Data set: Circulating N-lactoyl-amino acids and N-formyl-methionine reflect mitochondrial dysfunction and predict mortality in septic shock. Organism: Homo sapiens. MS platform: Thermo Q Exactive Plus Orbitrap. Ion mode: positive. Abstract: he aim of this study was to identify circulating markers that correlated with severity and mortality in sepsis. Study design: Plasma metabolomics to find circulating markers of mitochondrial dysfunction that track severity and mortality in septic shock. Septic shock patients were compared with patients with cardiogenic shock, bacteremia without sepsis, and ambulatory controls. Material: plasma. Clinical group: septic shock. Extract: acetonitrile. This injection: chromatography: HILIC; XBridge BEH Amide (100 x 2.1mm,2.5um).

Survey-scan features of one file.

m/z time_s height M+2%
224.059 312 2.4e6 -
104.071 313 2.2e7 1
822.186 313 2.1e7 17
379.600 313 4.0e6 -
758.194 314 2.6e7 16
162.112 315 2.4e7 -
230.096 315 1.4e7 4
146.092 315 4.7e6 23
344.134 315 3.7e6 -
240.061 315 2.4e6 -
106.086 315 2.2e6 -
780.176 315 2.1e6 18
269.124 316 8.0e6 -
127.050 316 4.3e6 -
280.139 316 3.9e6 -
457.168 316 2.9e6 -
169.036 316 2.2e6 -
229.088 316 2.0e6 -
396.108 316 1.6e6 -
426.212 318 2.3e7 3
295.129 319 3.3e6 -
90.055 319 2.5e6 -
131.118 320 1.6e7 -
114.091 321 5.7e6 -
141.066 321 3.3e6 -
148.043 321 2.6e6 5
143.082 322 7.5e6 -
273.108 322 6.2e6 -
230.186 322 2.0e6 -
129.066 324 6.6e6 -
181.037 326 2.7e7 7
136.940 328 2.1e8 16
234.917 328 8.7e7 22
332.894 328 6.9e7 29
176.875 328 6.3e7 22
94.930 328 2.5e7 -
430.871 328 1.1e7 37
290.883 328 9.9e6 29
528.848 328 9.0e6 42
626.825 328 5.7e6 43
